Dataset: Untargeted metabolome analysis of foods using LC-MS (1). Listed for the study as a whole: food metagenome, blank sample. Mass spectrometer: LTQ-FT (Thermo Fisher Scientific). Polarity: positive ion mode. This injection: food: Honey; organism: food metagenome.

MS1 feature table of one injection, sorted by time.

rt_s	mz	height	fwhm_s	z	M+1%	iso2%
5124	930.021	1.3e4	14	-	-	-
5124	1239.030	1.0e4	26	3	148	-
5124	675.750	6.5e3	31	-	-	-
5124	327.214	4.1e3	26	-	-	-
5126	1240.038	1.1e4	29	-	-	-
5126	1240.378	8.9e3	33	-	-	-
5129	613.805	1.2e4	20	-	-	-
5131	313.237	1.8e4	27	-	-	-
5131	460.355	5.1e3	36	-	-	-
5134	447.215	6.9e3	89	-	-	-
5134	516.970	5.6e3	47	-	-	-
5134	674.483	4.8e3	26	-	-	-
5137	295.227	7.7e3	77	-	-	-
5141	673.212	5.4e3	23	-	-	-
5150	377.288	5.0e3	21	-	-	-
5153	1124.115	7.7e3	37	-	-	-
5155	962.237	9.3e3	126	-	-	-
5155	562.071	7.7e3	48	-	-	-
5155	366.140	5.1e3	11	-	-	-
5155	347.260	4.7e3	52	-	-	-
5158	562.950	1.0e4	68	-	-	-
5158	375.255	5.5e3	177	-	-	-
5161	414.044	1.9e4	13	-	-	-
5161	360.149	1.5e4	21	-	-	-
5161	560.319	7.2e3	234	-	-	-
5161	563.831	5.5e3	29	-	-	-
5165	377.290	5.5e3	39	-	-	-
5165	385.200	4.1e3	69	-	-	-
5168	293.211	5.5e3	23	-	-	-
5170	748.639	7.4e3	35	-	-	-
5170	675.748	5.8e3	23	-	-	-
5174	255.232	1.2e4	32	-	-	-
5174	747.086	7.3e3	145	-	-	-
5174	460.338	4.5e3	21	-	-	-
5174	390.264	4.5e3	18	-	-	-
5174	463.235	4.5e3	56	-	-	-
5176	273.242	2.7e4	26	-	-	-
5179	519.209	7.4e3	312	-	-	-
5179	397.219	4.7e3	67	-	-	-
5183	360.254	4.2e3	25	-	-	-
5186	562.070	8.0e3	331	-	-	-
5186	561.193	6.2e3	183	-	-	-
5189	361.276	4.7e3	42	-	-	-
5189	333.265	4.3e3	14	-	-	-
5194	378.284	4.8e3	121	-	-	-
5197	1124.103	7.2e3	52	-	-	-
5197	1120.605	7.2e3	40	-	-	-
5197	517.714	6.2e3	34	-	-	-
5200	423.281	5.1e3	22	-	-	-
5200	329.231	4.7e3	115	-	-	-
5203	613.687	4.3e3	43	-	-	-
5208	677.015	6.2e3	22	-	-	-
5208	847.065	4.4e3	48	-	-	-
5210	962.242	6.5e3	17	-	-	-
5214	1127.637	7.0e3	17	-	-	-
5214	680.476	5.6e3	63	-	-	-
5223	317.211	1.5e4	24	-	-	-
5223	280.263	5.1e3	27	-	-	-
5225	344.267	4.0e3	184	-	-	-
5228	387.218	4.1e3	140	-	-	-
5232	748.637	6.6e3	62	-	-	-
5240	750.200	8.0e3	39	-	-	-
5240	1120.606	5.4e3	18	-	-	-
5246	516.970	5.2e3	39	-	-	-
5249	440.409	9.4e3	25	-	-	-
5251	843.093	1.0e4	110	-	-	-
5251	308.280	3.9e3	70	-	-	-
5254	562.950	8.0e3	358	-	-	-
5254	677.020	6.7e3	132	-	-	-
5254	747.083	6.3e3	82	-	-	-
5254	399.122	4.2e3	26	-	-	-
5254	404.319	4.2e3	46	-	-	-
5257	414.046	1.2e4	13	-	-	-
5257	365.105	1.1e4	32	-	-	-
5257	962.241	8.0e3	45	-	-	-
5257	614.742	7.6e3	41	-	-	-
5257	366.138	4.7e3	35	-	-	-
5257	738.146	4.5e3	16	-	-	-
5259	414.043	7.1e3	18	-	-	-
5259	361.278	4.3e3	70	-	-	-
5264	535.837	1.3e4	24	-	-	-
5264	431.243	1.1e4	625	-	-	-
5264	614.737	7.6e3	112	-	-	-
5264	463.232	4.6e3	110	-	-	-
5267	369.225	6.1e3	32	-	-	-
5267	397.220	4.3e3	36	-	-	-
5267	694.502	4.2e3	35	-	-	-
5267	267.268	4.0e3	29	-	-	-
5270	392.283	9.3e3	596	-	-	-
5270	1122.359	4.1e3	27	-	-	-
5273	445.223	9.4e3	454	-	-	-
5273	447.216	6.3e3	260	-	-	-
5276	468.441	7.2e3	21	-	-	-
5278	1315.747	5.6e3	21	-	-	-
5281	347.262	4.3e3	130	-	-	-
5281	427.212	4.2e3	98	-	-	-
5283	987.059	4.2e3	27	-	-	-
5286	461.195	5.0e3	44	-	-	-
5289	517.714	6.1e3	67	-	-	-
5291	1315.107	6.2e3	33	-	-	-
5294	612.643	7.5e3	48	-	-	-
5294	986.805	7.1e3	33	-	-	-
5294	708.546	4.9e3	52	-	-	-
5297	314.269	1.1e4	223	-	-	-
5297	1124.119	4.8e3	27	-	-	-
5300	1049.096	7.4e3	30	2	171	-
5303	959.665	4.8e3	16	-	-	-
5303	518.836	4.3e3	27	-	-	-
5303	760.455	4.3e3	38	-	-	-
5306	267.172	2.3e4	27	-	-	-
5310	1049.350	1.2e4	27	2	85	-
5310	980.592	6.9e3	30	-	-	-
5310	847.070	4.2e3	41	-	-	-
5318	251.118	4.3e4	32	1	21	-
5324	936.565	1.5e4	48	1	58	-
5324	959.678	5.7e3	13	-	-	-
5327	600.373	5.9e3	21	-	-	-
5327	894.540	5.2e3	35	-	-	-
5328	583.346	6.1e3	34	-	-	-
5335	299.239	6.8e3	66	-	-	-
5338	520.340	6.0e3	75	-	-	-
5342	481.132	4.5e3	47	-	-	-
5345	1120.607	6.2e3	106	-	-	-
5345	1127.640	6.0e3	19	-	-	-
5345	875.516	5.0e3	22	-	-	-
5345	673.216	4.6e3	33	-	-	-
5348	892.541	3.3e4	46	1	45	17
5348	747.086	6.3e3	104	-	-	-
5348	610.565	5.6e3	145	-	-	-
5350	613.815	1.0e4	67	-	-	-
5350	414.047	9.8e3	22	-	-	-
5350	517.719	9.7e3	19	-	-	-
5350	516.971	6.5e3	90	-	-	-
5350	560.320	6.3e3	281	-	-	-
5350	333.281	6.2e3	118	-	-	-
5350	1120.628	6.2e3	25	-	-	-
5350	864.319	6.1e3	25	-	-	-
5350	377.290	5.7e3	52	-	-	-
5350	563.832	5.0e3	188	-	-	-
5350	461.194	4.8e3	29	-	-	-
5350	1122.352	4.5e3	39	-	-	-
5353	615.790	4.0e3	89	-	-	-
5357	666.608	4.0e3	62	-	-	-
5360	750.199	6.9e3	40	-	-	-
5360	1124.109	5.1e3	31	-	-	-
5360	832.503	4.3e3	49	-	-	-
5364	848.514	7.2e4	44	1	50	14
5364	281.247	1.3e4	444	-	-	-
5364	831.486	1.0e4	47	1	54	-
5368	527.163	4.2e3	38	-	-	-
5376	675.746	4.7e3	49	-	-	-
5379	818.503	5.6e3	33	-	-	-
5382	787.462	1.7e4	47	1	50	-
5385	568.457	2.5e4	24	1	36	-
5385	612.643	6.4e3	58	-	-	-
5393	346.296	8.6e3	247	1	38	-
5396	743.435	1.7e4	42	1	42	-
5400	332.279	2.7e4	349	-	-	-
5400	748.636	5.6e3	37	-	-	-
5400	774.473	5.1e3	46	-	-	-
5405	614.737	7.0e3	127	-	-	-
5409	536.263	7.1e3	16	-	-	-
5415	602.387	4.4e3	23	-	-	-
5417	535.836	9.4e3	37	-	-	-
5417	333.265	6.9e3	69	-	-	-
5417	744.447	4.1e3	29	-	-	-
5421	699.409	1.4e4	47	1	56	-
5421	299.258	1.4e4	32	-	-	-
5421	962.239	6.5e3	116	-	-	-
5425	964.820	7.2e3	65	-	-	-
5425	730.449	7.1e3	41	-	-	-
5425	959.691	6.2e3	26	-	-	-
5428	517.716	6.0e3	284	-	-	-
5428	333.282	4.5e3	28	-	-	-
5428	1127.625	4.0e3	21	-	-	-
5433	277.180	5.4e3	25	-	-	-
5433	381.243	3.9e3	90	-	-	-
5437	655.383	1.2e4	48	1	44	-
5437	677.018	5.6e3	132	-	-	-
5437	477.213	3.9e3	140	-	-	-
5441	672.409	6.9e4	45	1	46	10
5441	686.426	6.1e3	40	1	40	-
5441	695.501	4.1e3	47	-	-	-
5444	561.194	5.3e3	153	-	-	-
5444	444.302	4.9e3	24	-	-	-
5453	1124.112	4.9e3	57	-	-	-
5453	748.639	4.7e3	28	-	-	-
5457	628.384	4.6e4	42	1	41	8
5457	611.356	6.6e3	39	-	-	-
5461	612.644	6.4e3	60	-	-	-
5461	642.406	5.9e3	46	-	-	-
5461	612.362	5.0e3	63	-	-	-
5465	964.822	6.4e3	20	-	-	-
5478	584.358	2.5e4	41	1	36	-
5478	298.246	9.4e3	494	-	-	-
5478	654.534	4.9e3	97	-	-	-
5481	344.267	5.6e3	78	-	-	-
5481	567.329	5.0e3	34	-	-	-
5481	666.607	4.2e3	30	1	65	-
5491	372.347	5.9e3	16	-	-	-
5491	315.252	4.0e3	185	-	-	-
5497	540.332	9.6e3	47	-	-	-
5506	522.244	3.3e4	15	1	35	-
5506	536.264	2.5e4	21	1	36	-
5506	505.221	9.4e3	21	-	-	-
5506	967.414	4.6e3	18	-	-	-
5509	455.352	1.2e4	26	-	-	-
5509	535.839	9.6e3	15	-	-	-
5509	1124.112	4.6e3	40	-	-	-
5509	378.284	4.1e3	9	-	-	-
5512	959.666	5.1e3	101	-	-	-
5517	361.222	6.3e3	19	-	-	-
5517	717.438	5.9e3	46	-	-	-
5534	279.232	8.1e3	567	-	-	-
5534	664.460	7.1e3	29	-	-	-
5543	747.082	6.6e3	98	-	-	-
5545	695.501	6.4e3	69	-	-	-
5545	1127.629	4.1e3	27	-	-	-
5550	516.970	4.3e3	67	-	-	-
5554	750.198	6.9e3	42	-	-	-
5554	584.358	5.6e3	27	-	-	-
5554	461.195	5.1e3	102	-	-	-
5557	613.805	8.4e3	30	-	-	-
5557	967.423	5.5e3	49	-	-	-
5557	1124.112	5.1e3	37	-	-	-
5560	695.495	5.5e3	23	-	-	-
5567	297.242	3.9e4	814	-	-	-
5572	392.277	5.3e3	41	-	-	-
5572	673.218	4.7e3	60	-	-	-
5580	675.740	4.6e3	39	-	-	-
5584	671.541	4.3e3	33	-	-	-
5588	964.821	8.2e3	144	-	-	-
5588	962.242	7.2e3	57	-	-	-
5588	454.280	5.2e3	81	-	-	-
5588	675.752	5.2e3	82	-	-	-
5592	535.838	2.0e4	29	-	-	-
5592	843.092	7.8e3	187	-	-	-
5592	562.071	5.7e3	72	-	-	-
5592	366.139	5.1e3	13	-	-	-
5592	563.830	5.1e3	91	-	-	-
5594	959.674	4.9e3	22	-	-	-
5594	747.093	4.0e3	22	-	-	-
5597	273.242	4.6e3	21	-	-	-
5602	612.642	5.9e3	35	-	-	-
5602	533.841	4.4e3	21	-	-	-
5604	269.247	6.5e3	43	-	-	-
5604	748.640	4.7e3	42	-	-	-
5607	848.519	7.9e3	23	-	-	-
5607	766.525	6.6e3	34	-	-	-
5607	255.232	4.2e3	110	-	-	-
5614	279.159	1.1e4	51	-	-	-
5614	967.411	5.4e3	22	-	-	-
5614	717.444	4.8e3	88	-	-	-
5620	519.211	4.0e3	29	-	-	-
5623	560.320	5.1e3	66	-	-	-
5625	750.202	5.9e3	40	-	-	-
5625	747.091	4.6e3	17	-	-	-
5625	723.508	4.2e3	27	-	-	-
5631	372.347	9.7e3	21	-	-	-
5634	427.289	8.5e3	120	-	-	-
5637	722.504	8.8e3	51	-	-	-
5640	967.419	5.0e3	34	-	-	-
5644	321.166	8.1e3	26	-	-	-
5644	708.512	3.9e3	64	-	-	-
5647	679.483	5.5e3	37	-	-	-
5657	733.513	4.1e3	70	-	-	-
5661	678.479	1.2e4	45	-	-	-
5664	527.158	5.8e3	243	-	-	-
5671	959.669	4.1e3	69	-	-	-
5677	634.453	1.2e4	50	1	30	-
5679	864.322	5.7e3	28	-	-	-
5679	640.560	4.5e3	46	-	-	-
5684	613.784	8.4e3	32	-	-	-
5689	490.268	4.5e3	346	-	-	-
5689	678.475	3.9e3	23	-	-	-
5693	535.839	5.9e3	22	-	-	-
5693	395.301	4.3e3	221	-	-	-
5704	590.427	1.1e4	45	-	-	-
5704	675.753	4.2e3	33	-	-	-
5706	672.555	4.1e3	54	-	-	-
5706	463.232	3.9e3	60	-	-	-
5712	360.261	6.6e3	139	-	-	-
5715	686.476	6.5e3	15	-	-	-
5718	546.400	7.5e3	51	1	41	-
5718	527.158	6.6e3	178	-	-	-
5722	1124.105	4.1e3	25	-	-	-
5725	717.442	4.5e3	76	-	-	-
5725	563.832	4.2e3	74	-	-	-
5729	295.227	4.0e3	36	-	-	-
5731	360.150	2.6e4	66	1	12	-
5731	738.153	1.4e4	14	-	-	-
5731	562.950	9.3e3	177	-	-	-
5731	614.736	9.1e3	70	-	-	-
5731	964.826	8.0e3	79	-	-	-
5731	610.565	7.7e3	29	-	-	-
5731	314.269	7.6e3	74	-	-	-
5731	962.240	7.6e3	35	-	-	-
5731	561.193	7.5e3	212	-	-	-
5731	967.423	7.2e3	18	-	-	-
5731	517.715	6.9e3	55	-	-	-
5731	366.139	6.6e3	21	-	-	-
5731	677.018	6.2e3	229	-	-	-
5731	415.227	6.0e3	35	-	-	-
5731	562.070	5.9e3	71	-	-	-
5731	777.132	4.9e3	27	-	-	-
5734	761.466	5.8e3	94	-	-	-
5734	708.514	4.7e3	31	-	-	-
5736	733.512	5.2e3	42	-	-	-
5739	454.279	6.5e3	73	-	-	-
5739	502.374	4.3e3	60	-	-	-
5741	329.287	5.9e3	351	-	-	-
5741	747.085	5.3e3	102	-	-	-
5746	535.838	2.2e4	17	-	-	-
5746	864.324	5.8e3	16	-	-	-
5746	1127.632	5.2e3	46	-	-	-
5746	959.679	5.0e3	21	-	-	-
5746	1120.603	4.6e3	22	-	-	-
5746	519.210	4.2e3	200	-	-	-
5746	847.057	4.1e3	50	-	-	-
5750	1084.650	6.6e3	31	1	51	-
5760	697.548	4.8e3	22	-	-	-
5763	1041.637	7.8e3	28	1	33	-
5763	613.795	7.1e3	17	-	-	-
5763	744.392	5.8e3	26	-	-	-
5763	1122.362	4.1e3	51	-	-	-
5773	1040.631	1.3e4	36	1	63	-
5773	613.777	6.8e3	21	-	-	-
5773	964.819	5.2e3	18	-	-	-
5775	671.546	1.0e4	119	-	-	-
5779	359.261	3.0e4	1148	-	-	-
5785	996.606	3.5e4	41	1	66	22
5785	685.523	5.5e3	249	-	-	-
5789	299.258	4.6e3	104	-	-	-
5792	979.572	4.3e3	46	-	-	-
5797	562.070	5.1e3	86	-	-	-
5797	658.511	4.5e3	31	-	-	-
5799	672.549	5.3e3	82	-	-	-
5801	966.598	6.3e3	33	-	-	-
5804	935.552	1.1e4	45	1	68	-
5809	654.532	7.2e3	123	-	-	-
5813	420.259	3.7e4	25	1	26	-
5813	473.286	2.3e4	25	1	23	-
5813	425.214	2.0e4	25	1	25	-
5813	448.291	7.8e3	25	-	-	-
5813	441.189	7.0e3	25	-	-	-
5813	911.561	5.0e3	36	-	-	-
5816	487.301	5.4e4	25	1	30	-
5816	434.275	4.1e4	25	1	23	-
5816	328.274	2.2e4	143	-	-	-
5816	345.282	1.8e4	421	1	19	-
5816	329.159	1.7e4	25	-	-	-
5816	361.222	1.0e4	25	-	-	-
5818	891.525	1.7e4	42	1	72	-
5818	922.564	8.5e3	38	1	64	-
5818	667.514	4.1e3	109	1	60	-
5822	361.331	4.9e3	22	-	-	-
5831	653.528	1.4e4	148	-	-	-
5831	362.308	5.6e3	45	-	-	-
5837	847.499	2.0e4	36	-	-	-
5837	733.507	1.2e4	71	-	-	-
5837	878.545	1.1e4	36	1	66	-
5841	849.516	5.9e3	70	-	-	-
5846	805.492	6.5e3	129	-	-	-
5851	803.473	1.8e4	40	-	-	-
5854	834.518	1.2e4	48	1	58	-
5854	759.570	4.9e3	36	-	-	-
5858	519.209	5.3e3	87	-	-	-
5858	516.971	5.1e3	92	-	-	-
5858	460.348	4.7e3	58	-	-	-
5858	673.215	4.5e3	115	-	-	-
5860	843.092	9.0e3	100	-	-	-
5860	614.738	6.9e3	152	-	-	-
5860	750.202	6.4e3	199	-	-	-
5860	964.825	6.0e3	142	-	-	-
5863	994.474	3.4e4	20	1	70	-
5863	534.285	2.8e4	28	1	35	-
5863	604.289	1.2e4	12	-	-	-
5863	590.312	1.2e4	20	-	-	-
5863	576.297	1.1e4	12	-	-	-
5863	613.793	9.1e3	89	-	-	-
5863	612.644	7.2e3	231	-	-	-
5863	547.281	6.8e3	20	-	-	-
5863	517.714	5.0e3	82	-	-	-
5863	369.170	4.7e3	12	-	-	-
5866	759.446	1.5e4	40	-	-	-
5866	427.311	9.0e3	70	1	40	-
5866	600.308	8.7e3	23	-	-	-
5866	964.816	6.0e3	45	-	-	-
5866	562.071	5.7e3	95	-	-	-
5866	1124.119	4.8e3	48	-	-	-
5869	790.493	1.3e4	40	1	50	-
5869	562.951	7.6e3	211	-	-	-
5882	967.418	5.9e3	21	-	-	-
5882	959.674	5.8e3	88	-	-	-
5882	361.152	4.0e3	98	-	-	-
5886	732.447	6.6e4	38	1	44	-
5886	715.421	1.3e4	38	-	-	-
5886	746.466	1.2e4	45	-	-	-
5890	688.525	7.0e3	22	-	-	-
5895	658.516	4.8e3	44	1	47	-
